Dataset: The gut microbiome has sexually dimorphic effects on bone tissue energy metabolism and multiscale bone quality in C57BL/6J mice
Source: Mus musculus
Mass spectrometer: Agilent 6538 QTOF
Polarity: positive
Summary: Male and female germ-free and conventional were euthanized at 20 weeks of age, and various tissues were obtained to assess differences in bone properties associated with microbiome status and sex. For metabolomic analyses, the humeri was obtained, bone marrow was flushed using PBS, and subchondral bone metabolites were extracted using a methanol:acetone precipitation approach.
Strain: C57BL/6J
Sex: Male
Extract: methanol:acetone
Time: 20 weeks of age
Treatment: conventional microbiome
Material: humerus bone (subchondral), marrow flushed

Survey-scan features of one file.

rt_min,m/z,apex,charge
3.44,156.135,3.4e4,-
3.44,564.341,2.5e4,2
3.44,142.119,1.7e4,-
3.44,588.343,1.0e4,2
3.46,150.123,3.3e4,1
3.46,216.918,3.1e4,-
3.46,134.093,2.1e4,-
3.46,162.123,2.0e4,-
3.46,566.830,1.7e4,-
3.46,565.275,1.2e4,-
3.48,102.127,7.4e4,1
3.48,108.077,3.6e4,-
3.48,451.212,2.8e4,-
3.48,206.890,1.4e4,-
3.50,214.136,3.9e5,1
3.53,174.143,1.1e5,-
3.53,467.182,1.4e4,-
3.55,192.155,2.1e5,1
3.55,136.110,5.9e4,-
3.55,118.120,5.1e4,1
3.55,284.179,2.8e4,-
3.55,138.089,2.8e4,-
3.55,134.113,2.3e4,-
3.55,175.150,1.3e4,-
3.55,117.101,1.3e4,-
3.55,121.086,1.2e4,-
3.57,102.088,3.5e5,1
3.57,120.101,3.1e5,1
3.57,569.309,1.0e5,1
3.57,122.141,1.0e4,-
3.60,160.127,7.7e4,1
3.60,101.058,2.6e4,-
3.64,112.895,2.0e5,-
3.64,114.891,1.0e5,-
3.64,116.887,1.2e4,-
3.66,585.277,9.8e4,1
3.71,160.132,4.9e4,-
3.71,204.118,1.5e4,-
3.78,104.435,1.9e4,-
3.78,104.556,1.2e4,-
3.80,104.104,9.6e6,1
3.82,104.513,1.4e4,-
3.82,162.145,1.3e4,-
3.85,266.068,4.6e4,1
3.85,594.340,1.3e4,2
3.85,596.325,1.2e4,2
3.87,112.046,9.7e4,1
3.87,282.043,6.9e4,1
3.89,629.305,2.1e5,1
3.89,613.337,1.0e5,1
3.89,162.109,6.9e4,1
3.89,200.064,2.0e4,-
3.94,206.170,7.2e4,1
3.94,137.106,1.0e4,-
3.96,138.101,2.8e4,-
3.96,122.923,1.1e4,-
3.98,250.196,5.6e4,1
3.98,192.121,3.7e4,-
3.98,342.070,1.3e4,-
4.00,616.355,1.4e4,2
4.03,304.116,3.5e4,1
4.03,618.343,1.7e4,2
4.03,188.031,1.3e4,-
4.03,316.206,1.2e4,-
4.03,624.341,1.2e4,2
4.05,320.090,2.2e4,-
4.07,170.028,3.2e4,-
4.07,136.045,1.7e4,-
4.07,187.955,1.7e4,-
4.09,132.075,2.0e5,1
4.09,148.000,1.6e5,-
4.09,185.958,1.3e5,-
4.09,479.950,4.9e4,-
4.09,160.127,3.0e4,-
4.09,154.056,2.2e4,-
4.09,457.967,1.7e4,-
4.09,523.040,1.7e4,-
4.09,398.027,1.6e4,-
4.09,435.984,1.6e4,-
4.09,294.997,1.6e4,-
4.09,773.934,1.4e4,-
4.09,334.949,1.2e4,-
4.09,936.902,1.0e4,-
4.12,169.983,1.7e5,-
4.12,126.019,8.0e4,-
4.12,657.363,7.4e4,1
4.12,332.953,6.9e4,-
4.12,348.923,4.6e4,-
4.12,316.980,4.1e4,-
4.12,495.920,3.5e4,-
4.12,163.975,3.3e4,-
4.12,463.970,2.5e4,-
4.12,626.942,2.5e4,-
4.12,642.918,2.4e4,-
4.12,420.012,1.9e4,-
4.12,789.911,1.6e4,-
4.12,658.888,1.2e4,-
4.12,610.971,1.1e4,-
4.12,511.893,1.0e4,-
4.12,805.885,1.0e4,-
4.12,481.940,1.0e4,-
4.12,644.912,1.0e4,-
4.14,673.330,1.6e5,1
4.14,340.176,1.8e4,-
4.14,350.920,1.1e4,-
4.21,640.354,1.3e4,2
4.21,648.343,1.2e4,2
4.21,192.010,1.0e4,-
4.21,713.326,1.0e4,-
4.25,638.367,1.3e4,2
4.25,646.352,1.2e4,2
4.32,160.132,2.0e4,-
4.32,364.901,1.4e4,-
4.37,400.939,1.0e4,-
4.39,717.363,1.1e5,1
4.39,701.385,3.8e4,1
4.39,362.189,2.6e4,-
4.39,137.110,1.1e4,-
4.39,670.356,1.0e4,-
4.41,201.928,8.8e4,1
4.41,105.951,3.5e4,-
4.48,668.367,1.4e4,2
4.48,321.928,1.1e4,-
4.48,660.380,9.9e3,2
4.53,167.152,2.7e4,-
4.53,112.895,2.2e4,-
4.53,114.891,1.2e4,-
4.53,337.902,1.1e4,-
4.55,103.952,7.5e4,-
4.57,258.896,1.3e4,-
4.57,274.870,1.1e4,-
4.57,242.922,1.0e4,-
4.59,102.127,4.1e5,1
4.59,122.923,3.0e4,-
4.59,692.369,1.1e4,1
4.62,392.186,2.4e4,2
4.64,761.388,7.2e4,1
4.64,208.007,2.5e4,-
4.64,400.174,2.0e4,2
4.64,160.127,1.7e4,-
4.64,745.408,1.3e4,-
4.64,384.196,9.9e3,-
4.66,104.257,1.3e4,-
4.66,222.164,1.0e4,-
4.69,250.196,5.0e4,-
4.69,206.170,4.6e4,1
4.69,241.996,2.0e4,-
4.69,104.236,1.5e4,-
4.69,104.250,1.3e4,-
4.69,226.022,1.3e4,-
4.69,104.307,1.1e4,-
4.71,218.170,1.3e5,1
4.71,348.176,2.6e4,1
4.71,232.149,2.5e4,-
4.71,294.221,1.9e4,-
4.71,242.012,1.5e4,-
4.71,690.376,1.3e4,2
4.71,257.990,1.2e4,-
4.71,226.037,1.1e4,-
4.75,304.147,1.0e4,-
4.78,392.199,3.3e4,-
4.80,207.982,4.0e4,-
4.80,139.121,2.8e4,-
4.80,792.543,1.4e4,-
4.80,141.134,1.3e4,-
4.82,192.010,7.5e4,-
4.82,176.062,2.3e4,-
4.82,436.224,1.2e4,-
4.84,162.109,1.8e5,1
4.84,345.061,2.6e4,-
4.84,200.064,2.4e4,-
4.84,231.164,1.9e4,-
4.84,361.038,1.6e4,-
4.84,267.107,1.2e4,-
4.84,764.510,1.2e4,-
4.87,192.121,3.8e5,-
4.87,188.065,4.5e4,-
4.87,114.062,4.3e4,-
4.87,193.120,3.6e4,-
4.87,414.202,2.3e4,-
4.87,266.193,2.3e4,-
4.87,329.087,2.0e4,-
4.87,422.189,1.8e4,-
4.87,288.174,1.6e4,-
4.87,184.089,1.5e4,-
4.87,323.077,1.3e4,-
4.87,103.036,1.3e4,-
4.87,146.056,1.2e4,-
4.87,118.063,1.2e4,-
4.89,332.198,6.9e4,1
4.89,176.035,6.1e4,-
4.89,805.411,4.9e4,-
4.89,137.073,1.9e4,-
4.91,154.056,1.6e5,1
4.91,170.028,1.3e5,1
4.91,136.045,1.3e5,-
4.91,285.124,4.1e4,-
4.91,114.065,4.1e4,-
4.91,307.108,2.8e4,-
4.91,789.433,1.4e4,-
